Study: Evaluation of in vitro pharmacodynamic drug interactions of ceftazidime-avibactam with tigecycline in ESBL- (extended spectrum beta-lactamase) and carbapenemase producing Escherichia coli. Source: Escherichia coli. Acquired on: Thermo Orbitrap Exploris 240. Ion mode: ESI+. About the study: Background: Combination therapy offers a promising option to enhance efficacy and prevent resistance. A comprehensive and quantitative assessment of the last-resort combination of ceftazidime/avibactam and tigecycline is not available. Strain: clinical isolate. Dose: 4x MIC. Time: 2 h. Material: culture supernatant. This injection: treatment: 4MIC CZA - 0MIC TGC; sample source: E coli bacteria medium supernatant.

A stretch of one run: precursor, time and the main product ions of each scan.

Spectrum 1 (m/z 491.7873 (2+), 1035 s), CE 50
[110.071]=41 [153.780]=13 [183.052]=11 [197.129]=16 [228.410]=100 [369.221]=17 [411.765]=21

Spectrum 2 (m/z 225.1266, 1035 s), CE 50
[58.065]=100 [84.045]=49 [86.097]=58 [98.060]=29 [151.123]=26 [168.070]=46 [225.125]=58

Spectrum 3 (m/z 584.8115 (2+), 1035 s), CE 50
[121.530]=28 [123.038]=30 [129.885]=26 [171.392]=27 [228.406]=100 [234.326]=28 [251.719]=27 [476.476]=29 [584.817]=29 [626.170]=28 [1117.486]=30

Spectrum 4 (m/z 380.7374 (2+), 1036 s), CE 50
[84.081]=51 [98.663]=12 [126.185]=11 [129.102]=17 [172.055]=11 [202.456]=11 [228.417]=100 [349.802]=14 [356.678]=12

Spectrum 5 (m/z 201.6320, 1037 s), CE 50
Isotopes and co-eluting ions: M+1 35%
[60.056]=36 [70.065]=100 [124.007]=16 [175.119]=22

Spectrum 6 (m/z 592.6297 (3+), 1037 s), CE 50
[228.398]=53 [228.429]=100 [458.496]=38 [650.265]=33 [1579.631]=35

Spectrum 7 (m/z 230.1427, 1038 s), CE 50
[52.736]=7 [64.804]=6 [70.065]=100 [71.068]=47 [79.872]=6 [80.577]=7 [228.401]=22 [228.433]=25

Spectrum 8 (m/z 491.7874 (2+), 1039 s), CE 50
[103.869]=14 [106.597]=13 [160.499]=18 [185.582]=14 [228.417]=100 [230.362]=15 [499.636]=14

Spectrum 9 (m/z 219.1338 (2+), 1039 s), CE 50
[56.049]=32 [60.044]=64 [72.081]=31 [74.060]=100 [84.081]=20 [86.096]=61 [92.756]=12 [93.695]=14 [132.102]=23 [132.750]=14 [185.239]=15 [211.681]=15 [228.417]=77

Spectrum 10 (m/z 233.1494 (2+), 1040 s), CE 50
[51.014]=16 [74.060]=100 [86.096]=59 [129.111]=19 [132.102]=18 [143.179]=15 [228.399]=38 [228.430]=84 [253.147]=16 [316.768]=16

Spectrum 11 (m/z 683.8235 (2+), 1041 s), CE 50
[142.086]=31 [146.350]=41 [196.733]=32 [228.428]=100 [262.298]=28 [305.974]=31 [1123.244]=43 [1164.583]=37

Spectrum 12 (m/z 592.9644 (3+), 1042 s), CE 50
[228.403]=83 [228.433]=100 [364.975]=37 [397.544]=35 [449.965]=31 [533.187]=33 [558.033]=39

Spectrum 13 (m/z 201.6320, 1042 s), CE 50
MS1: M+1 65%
[60.800]=33 [70.065]=100 [77.599]=40 [89.243]=31 [89.526]=33 [112.550]=31 [152.174]=32

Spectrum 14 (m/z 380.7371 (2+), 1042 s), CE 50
[84.081]=50 [87.701]=12 [98.865]=11 [111.395]=11 [129.101]=19 [137.554]=11 [228.397]=39 [228.429]=100 [246.294]=12 [413.702]=12

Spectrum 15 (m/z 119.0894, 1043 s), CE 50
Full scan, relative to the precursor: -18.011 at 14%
[56.058]=57 [72.081]=69 [73.084]=100 [91.054]=73

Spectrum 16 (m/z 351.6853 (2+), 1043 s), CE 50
[86.060]=48 [136.814]=26 [142.714]=21 [159.369]=23 [180.311]=24 [228.401]=100 [228.434]=82 [261.829]=26 [293.302]=24 [410.591]=22 [419.232]=20

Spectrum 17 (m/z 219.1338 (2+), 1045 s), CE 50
[50.857]=19 [60.044]=65 [66.639]=18 [68.310]=19 [72.081]=41 [74.060]=92 [84.081]=100 [86.096]=87 [92.050]=19 [96.492]=23 [123.279]=20 [132.102]=30 [164.722]=20 [228.407]=69 [271.277]=19 [295.221]=19 [306.804]=18 [384.389]=17

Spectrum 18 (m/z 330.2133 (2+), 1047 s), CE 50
[70.065]=36 [82.696]=11 [84.081]=100 [95.160]=16 [129.102]=28 [228.410]=65 [302.956]=10

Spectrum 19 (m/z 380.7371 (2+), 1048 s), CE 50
[84.081]=79 [95.730]=17 [228.409]=100 [228.440]=30 [563.203]=20

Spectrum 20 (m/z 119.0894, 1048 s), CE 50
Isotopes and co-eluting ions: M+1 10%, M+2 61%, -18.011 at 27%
[47.950]=32 [73.084]=100 [73.916]=32 [99.049]=31

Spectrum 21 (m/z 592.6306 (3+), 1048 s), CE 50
[215.757]=12 [228.417]=100 [323.155]=12 [1024.512]=13

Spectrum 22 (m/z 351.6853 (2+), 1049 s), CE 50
[86.060]=31 [112.087]=22 [123.014]=16 [152.505]=16 [228.424]=100 [293.873]=16 [397.787]=16 [546.266]=18 [550.156]=17

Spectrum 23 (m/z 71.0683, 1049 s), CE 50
[59.283]=5 [71.068]=100

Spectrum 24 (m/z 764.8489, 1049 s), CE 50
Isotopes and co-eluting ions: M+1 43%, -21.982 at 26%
[80.667]=43 [87.306]=42 [88.582]=42 [153.745]=43 [228.427]=100 [245.211]=51 [393.251]=46 [738.385]=51

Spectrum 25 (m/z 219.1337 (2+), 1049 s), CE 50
[56.049]=6 [60.044]=7 [74.060]=10 [84.081]=100 [85.084]=4 [86.096]=7 [87.620]=3 [88.953]=4 [119.049]=4 [121.065]=4 [136.075]=9 [146.787]=4 [157.813]=4 [166.527]=3 [174.751]=4 [196.220]=4 [228.430]=10

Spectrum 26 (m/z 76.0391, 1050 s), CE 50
[59.068]=100 [76.039]=74

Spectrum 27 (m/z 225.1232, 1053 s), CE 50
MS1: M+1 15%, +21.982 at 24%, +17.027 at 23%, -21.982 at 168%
[56.049]=32 [58.065]=87 [84.044]=100 [86.097]=75 [143.813]=33 [150.051]=33 [168.069]=61 [225.125]=51

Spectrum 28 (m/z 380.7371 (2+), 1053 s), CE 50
[84.081]=100 [129.103]=39 [161.497]=27 [199.863]=27 [228.419]=99

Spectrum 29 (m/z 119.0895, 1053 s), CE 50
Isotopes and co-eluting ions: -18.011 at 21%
[45.772]=46 [46.471]=46 [53.393]=42 [53.934]=51 [54.564]=43 [55.510]=47 [72.801]=58 [73.084]=100 [109.345]=41 [113.978]=42

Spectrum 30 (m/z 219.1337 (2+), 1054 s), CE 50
[55.625]=4 [56.050]=5 [60.045]=14 [71.107]=4 [72.081]=6 [73.240]=4 [74.060]=15 [78.978]=4 [84.081]=100 [86.096]=9 [105.069]=4 [106.287]=5 [129.102]=7 [136.075]=15 [203.250]=4 [228.399]=5 [228.426]=16

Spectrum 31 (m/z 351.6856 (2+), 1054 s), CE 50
[146.306]=16 [228.400]=80 [228.433]=100 [308.021]=14 [325.348]=13

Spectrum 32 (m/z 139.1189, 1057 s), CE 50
[74.030]=58 [90.014]=58 [92.111]=100

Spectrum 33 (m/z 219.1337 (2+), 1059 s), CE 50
[60.044]=56 [62.683]=15 [72.081]=32 [74.060]=79 [84.081]=79 [84.426]=15 [86.096]=80 [99.684]=16 [148.317]=14 [162.397]=15 [173.129]=21 [228.405]=100 [228.436]=51 [250.277]=20 [269.697]=16

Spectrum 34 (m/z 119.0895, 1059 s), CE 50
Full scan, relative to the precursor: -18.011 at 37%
[53.291]=64 [61.507]=58 [72.081]=79 [73.084]=100

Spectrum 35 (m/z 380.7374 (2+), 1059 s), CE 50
[84.081]=73 [84.190]=57 [120.201]=48 [145.030]=49 [201.343]=48 [228.410]=100 [228.434]=75 [402.933]=59 [663.030]=55

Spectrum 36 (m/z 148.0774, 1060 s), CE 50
[56.050]=29 [69.021]=26 [84.045]=100 [85.084]=61 [133.883]=28

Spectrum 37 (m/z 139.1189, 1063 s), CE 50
[40.173]=100 [58.795]=78 [65.685]=79 [74.724]=79 [74.931]=75 [84.792]=68 [114.563]=89

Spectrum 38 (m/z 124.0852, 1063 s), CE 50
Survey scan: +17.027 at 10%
[42.857]=50 [46.123]=50 [59.103]=45 [124.087]=100

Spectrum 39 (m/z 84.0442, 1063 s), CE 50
[56.049]=100 [84.044]=87

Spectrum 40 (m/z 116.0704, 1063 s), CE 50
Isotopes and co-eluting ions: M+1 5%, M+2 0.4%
[70.065]=100 [116.070]=21

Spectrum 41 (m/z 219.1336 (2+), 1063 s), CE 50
[54.095]=16 [56.050]=21 [60.044]=76 [69.457]=17 [72.080]=18 [74.060]=81 [84.081]=48 [86.096]=66 [94.320]=20 [116.525]=15 [117.299]=16 [228.427]=100 [257.307]=19 [375.076]=18

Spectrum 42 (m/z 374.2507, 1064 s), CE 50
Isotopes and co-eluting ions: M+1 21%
[67.991]=32 [70.058]=35 [70.065]=100 [71.903]=37 [84.081]=36 [195.798]=34 [213.111]=33

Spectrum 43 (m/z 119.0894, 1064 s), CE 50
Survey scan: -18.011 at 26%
[43.255]=61 [49.997]=55 [55.759]=58 [73.084]=100 [86.297]=62

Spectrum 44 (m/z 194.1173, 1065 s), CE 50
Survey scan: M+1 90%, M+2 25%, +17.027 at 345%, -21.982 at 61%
[45.609]=56 [60.165]=48 [114.206]=50 [135.044]=100 [145.576]=47

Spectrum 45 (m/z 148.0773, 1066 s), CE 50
[40.382]=35 [56.050]=52 [84.044]=100

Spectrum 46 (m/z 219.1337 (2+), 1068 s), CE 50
[56.049]=8 [56.664]=7 [60.044]=29 [66.126]=8 [72.081]=15 [74.060]=30 [80.198]=9 [84.081]=11 [86.096]=24 [116.870]=7 [164.412]=7 [228.422]=100 [236.619]=8 [282.343]=8 [297.123]=7

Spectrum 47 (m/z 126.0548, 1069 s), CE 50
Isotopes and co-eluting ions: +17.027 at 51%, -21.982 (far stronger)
[82.129]=28 [126.055]=100

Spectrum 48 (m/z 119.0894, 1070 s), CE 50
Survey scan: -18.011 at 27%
[51.307]=49 [56.991]=51 [70.589]=42 [73.084]=100 [94.353]=42

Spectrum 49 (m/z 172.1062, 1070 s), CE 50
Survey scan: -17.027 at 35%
[53.680]=51 [55.977]=66 [61.111]=47 [63.900]=51 [80.597]=50 [105.224]=48 [126.101]=100 [147.314]=50

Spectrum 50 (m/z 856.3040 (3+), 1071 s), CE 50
[228.426]=100 [345.195]=21 [907.775]=20 [1019.993]=20

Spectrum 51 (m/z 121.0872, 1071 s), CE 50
[56.049]=25 [74.078]=45 [104.058]=64 [121.084]=100

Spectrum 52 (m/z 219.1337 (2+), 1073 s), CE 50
[60.044]=56 [62.537]=12 [63.553]=13 [72.081]=16 [74.060]=69 [75.959]=13 [84.081]=21 [86.097]=33 [111.450]=12 [132.101]=19 [209.187]=16 [228.418]=100

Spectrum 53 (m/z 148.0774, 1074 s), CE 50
[46.988]=25 [84.044]=100 [85.084]=40 [104.070]=26

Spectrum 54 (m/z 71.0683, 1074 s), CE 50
[62.111]=7 [71.068]=100

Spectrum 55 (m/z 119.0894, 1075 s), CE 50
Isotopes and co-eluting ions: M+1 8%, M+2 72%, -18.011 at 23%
[40.496]=54 [41.760]=41 [50.322]=40 [59.011]=44 [72.080]=51 [73.084]=100 [79.758]=44 [83.341]=40 [105.794]=41

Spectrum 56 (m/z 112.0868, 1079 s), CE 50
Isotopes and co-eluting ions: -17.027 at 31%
[70.065]=52 [95.061]=100 [112.087]=79

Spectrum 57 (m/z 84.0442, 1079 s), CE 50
[56.049]=100 [84.044]=58

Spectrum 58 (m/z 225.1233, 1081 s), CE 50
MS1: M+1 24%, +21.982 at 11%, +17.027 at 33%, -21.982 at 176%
[58.065]=52 [84.044]=100 [86.097]=78 [98.060]=56 [111.056]=63 [183.894]=46 [225.121]=54

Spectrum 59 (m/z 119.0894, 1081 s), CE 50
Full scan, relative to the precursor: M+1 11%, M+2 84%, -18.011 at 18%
[42.250]=48 [50.510]=51 [71.675]=49 [72.081]=61 [73.084]=100 [79.146]=58 [103.054]=88

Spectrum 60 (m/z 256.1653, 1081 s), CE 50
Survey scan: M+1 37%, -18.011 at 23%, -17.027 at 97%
[72.081]=100 [99.091]=56 [175.841]=54 [211.145]=77

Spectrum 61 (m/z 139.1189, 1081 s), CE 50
[47.948]=58 [92.110]=100 [93.875]=54

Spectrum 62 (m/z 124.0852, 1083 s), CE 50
[40.721]=69 [65.401]=59 [124.087]=100

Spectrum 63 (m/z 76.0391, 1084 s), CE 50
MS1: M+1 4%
[49.225]=54 [76.039]=100
